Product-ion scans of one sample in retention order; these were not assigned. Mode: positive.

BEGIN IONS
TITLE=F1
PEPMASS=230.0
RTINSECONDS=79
67.6 61
98.0 61
100.9 72
129.0 69
142.0 117
145.9 71
145.9 98
153.0 61
157.1 75
160.0 61
163.9 62
172.0 58
174.5 62
187.0 108
189.0 56
195.0 61
210.0 58
230.0 999
END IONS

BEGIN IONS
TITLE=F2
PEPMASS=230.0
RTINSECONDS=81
82.2 59
118.9 55
131.8 65
136.0 59
136.1 51
139.9 72
145.9 104
152.0 53
165.0 54
165.0 58
175.1 71
182.0 66
186.6 51
191.9 54
206.0 58
213.6 80
214.0 59
230.0 999
END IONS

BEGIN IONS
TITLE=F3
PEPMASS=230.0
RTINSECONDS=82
101.0 50
110.8 39
128.9 34
133.1 36
135.0 36
138.0 35
146.1 39
154.0 34
160.0 46
162.0 47
165.0 37
187.0 42
195.0 41
196.1 40
213.0 45
227.9 35
230.0 999
230.1 37
END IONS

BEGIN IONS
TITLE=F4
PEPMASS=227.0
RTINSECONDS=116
67.5 542
99.0 500
133.0 557
133.1 614
142.0 528
144.0 599
165.1 699
165.9 585
167.0 528
172.0 999
184.0 542
185.0 928
187.0 528
187.0 385
209.9 728
213.0 557
END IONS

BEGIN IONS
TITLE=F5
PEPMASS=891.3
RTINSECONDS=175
151.1 42
179.1 49
249.1 53
331.2 44
352.0 41
364.1 42
397.1 43
403.7 38
411.1 769
412.1 155
413.2 106
413.2 123
413.3 62
502.5 38
503.2 999
504.2 400
505.2 127
572.0 39
END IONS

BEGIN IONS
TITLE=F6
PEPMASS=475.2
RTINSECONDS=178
121.1 44
154.6 53
157.0 63
219.0 42
223.6 40
237.1 42
237.6 44
246.1 77
249.1 999
249.1 42
250.1 200
251.1 91
267.1 129
365.1 46
382.1 40
401.6 42
427.2 48
459.1 48
END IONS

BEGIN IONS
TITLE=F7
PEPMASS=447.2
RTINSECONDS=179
47.2 33
74.2 38
126.1 306
127.1 64
157.1 34
177.1 37
180.1 45
183.0 38
264.1 47
286.1 49
299.2 35
389.2 74
411.2 648
412.2 109
413.2 38
413.2 33
424.4 44
447.2 999
END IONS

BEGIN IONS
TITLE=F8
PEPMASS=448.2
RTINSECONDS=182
147.1 20
175.1 27
239.2 20
259.2 25
305.2 23
412.2 23
442.3 18
445.1 18
448.2 999
END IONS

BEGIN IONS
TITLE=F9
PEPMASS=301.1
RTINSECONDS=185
106.9 59
109.1 57
154.1 55
167.1 55
182.1 53
183.1 55
194.1 61
200.0 55
212.1 57
212.7 61
215.0 108
217.0 66
228.0 68
228.1 116
229.0 56
256.1 64
269.1 74
301.1 999
END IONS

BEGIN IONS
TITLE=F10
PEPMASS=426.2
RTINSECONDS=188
47.3 84
119.1 90
126.1 452
127.1 86
132.9 77
142.0 84
147.1 481
148.0 80
175.1 639
220.9 97
237.1 80
243.9 79
287.4 75
297.5 77
332.2 79
383.0 88
426.2 999
426.3 101
END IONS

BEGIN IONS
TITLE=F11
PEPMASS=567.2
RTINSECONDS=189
105.1 16
106.1 21
172.1 17
189.1 18
189.1 31
231.1 21
237.1 21
296.1 17
367.2 27
385.2 35
426.4 19
427.2 32
445.2 101
446.2 46
549.2 31
565.3 20
567.1 17
567.2 999
END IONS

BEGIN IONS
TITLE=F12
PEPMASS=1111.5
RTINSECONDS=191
196.1 64
250.9 61
288.9 77
385.2 64
445.2 100
446.2 95
477.8 63
556.7 63
561.1 69
566.4 71
567.2 999
568.2 408
569.3 136
586.2 80
895.9 63
1071.1 61
1111.5 145
1111.5 109
END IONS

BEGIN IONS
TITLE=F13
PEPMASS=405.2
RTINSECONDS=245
178.0 42
183.1 113
201.1 32
201.1 42
203.1 999
204.1 193
205.1 55
271.0 45
295.2 36
309.9 35
320.1 52
331.2 38
343.3 46
345.1 46
405.2 42
405.3 36
END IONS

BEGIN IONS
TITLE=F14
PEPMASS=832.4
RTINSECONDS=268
209.1 150
210.1 150
218.1 446
246.1 189
264.1 999
281.2 199
282.2 167
299.2 185
309.1 191
327.2 452
328.2 179
341.2 161
345.2 153
387.2 271
509.2 474
510.2 440
551.2 338
569.2 285
END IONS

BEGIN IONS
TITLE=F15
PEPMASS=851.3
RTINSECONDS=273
105.0 37
237.1 45
240.1 50
268.1 48
286.1 999
287.1 160
327.2 41
409.2 75
469.2 96
471.2 76
487.2 46
503.2 46
531.2 335
532.2 106
565.2 38
591.2 330
592.2 76
593.2 44
END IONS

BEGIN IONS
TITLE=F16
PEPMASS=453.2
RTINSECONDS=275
160.0 50
191.0 47
215.9 50
277.4 74
433.6 58
453.2 999
453.3 54
END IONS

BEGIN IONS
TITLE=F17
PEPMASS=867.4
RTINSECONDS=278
437.2 39
453.2 999
453.7 21
454.2 276
455.2 105
456.2 35
END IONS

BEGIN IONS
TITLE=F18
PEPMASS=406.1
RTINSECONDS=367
105.7 36
133.0 31
162.0 45
277.9 30
320.9 32
343.9 31
344.9 38
356.9 52
364.1 44
403.4 47
406.1 999
406.1 72
END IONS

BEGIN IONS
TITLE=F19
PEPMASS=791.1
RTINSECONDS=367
406.1 999
407.1 305
408.0 985
409.1 222
410.1 29
426.1 29
END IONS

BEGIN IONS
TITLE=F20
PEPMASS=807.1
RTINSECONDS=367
135.0 46
211.9 42
238.0 47
250.2 54
326.8 53
385.6 54
408.0 78
421.2 68
422.0 663
422.2 44
423.0 223
424.0 999
424.8 58
425.0 381
426.0 122
458.8 49
713.8 45
724.0 45
END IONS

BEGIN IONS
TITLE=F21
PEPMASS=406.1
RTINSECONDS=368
91.1 19
125.7 11
201.1 13
211.8 10
234.9 12
253.0 9
258.4 13
260.8 12
307.7 13
324.4 11
337.2 10
347.3 9
353.5 12
379.0 11
388.6 12
389.2 14
403.5 15
406.1 999
END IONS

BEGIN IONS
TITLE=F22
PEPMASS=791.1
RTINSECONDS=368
406.1 943
407.1 232
408.1 999
409.1 183
410.1 23
END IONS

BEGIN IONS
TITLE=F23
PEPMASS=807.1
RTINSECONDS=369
279.9 35
308.9 33
309.0 37
326.8 33
335.0 35
375.9 34
406.0 34
421.0 33
422.0 811
423.0 216
424.0 999
424.1 38
424.9 31
425.0 159
426.0 66
427.1 49
583.5 35
717.8 35
END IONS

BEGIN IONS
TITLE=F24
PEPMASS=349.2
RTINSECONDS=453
59.0 74
86.6 55
108.0 64
160.4 59
200.8 80
250.3 52
283.1 70
288.9 55
303.2 67
319.9 64
331.9 54
332.2 56
345.3 61
347.2 65
349.2 999
349.3 61
END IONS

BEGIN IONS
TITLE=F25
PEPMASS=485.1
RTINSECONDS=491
102.8 45
218.0 51
226.9 56
246.1 54
300.9 45
346.9 48
356.8 46
362.8 55
410.2 45
416.3 50
466.2 46
471.0 51
475.4 49
482.8 48
485.1 999
485.3 39
END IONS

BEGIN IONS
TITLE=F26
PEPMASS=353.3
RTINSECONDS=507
99.1 62
133.5 74
142.0 85
219.9 83
234.9 76
263.1 69
282.9 71
287.2 62
295.3 62
297.2 66
313.3 95
331.3 122
338.3 62
351.3 97
351.4 76
353.1 62
353.3 999
353.3 71
END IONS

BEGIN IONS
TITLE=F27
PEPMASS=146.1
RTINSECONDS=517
51.0 82
53.4 54
95.9 52
100.1 171
101.1 56
104.0 307
106.0 104
117.1 63
118.1 47
119.0 50
122.0 458
123.0 102
123.9 60
124.0 176
132.0 174
134.0 188
136.7 59
146.1 999
END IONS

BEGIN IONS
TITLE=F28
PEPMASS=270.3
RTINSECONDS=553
85.4 73
124.5 57
135.0 59
135.1 52
159.1 77
174.2 62
181.2 66
199.8 53
201.1 72
214.9 56
221.6 54
227.2 52
255.2 63
270.2 69
270.3 999
END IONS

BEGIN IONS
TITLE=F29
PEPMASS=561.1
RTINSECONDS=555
187.0 71
196.9 64
301.0 61
301.2 71
380.2 74
410.8 62
558.9 78
559.1 999
559.3 83
559.4 118
559.4 95
559.5 50
561.1 395
561.4 45
END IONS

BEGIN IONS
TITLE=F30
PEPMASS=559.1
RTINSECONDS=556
226.0 46
243.9 42
277.2 42
284.9 42
288.9 48
295.0 44
301.2 56
361.1 49
373.2 50
376.9 42
437.9 50
522.1 44
535.4 75
555.8 43
556.3 50
559.1 999
559.4 175
END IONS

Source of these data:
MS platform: maXis
Study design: A reference library of FDA-approved and NIH clinical collection drugs dissolved in DMSO was analysed by LC-MS/MS to build spectral library entries. Each run holds pooled compounds from plate wells, so there is no biological comparison.
Preparation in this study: Compounds in DMSO at 10 mM, pooled from plate wells, analysed by LC-MS/MS on a maXis qTOF.
Run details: material: pooled drug library compounds in DMSO; extract: DMSO; run type: standard
Dataset: FDA(Selleckchemicals) NIHcollectionIandII
Accession: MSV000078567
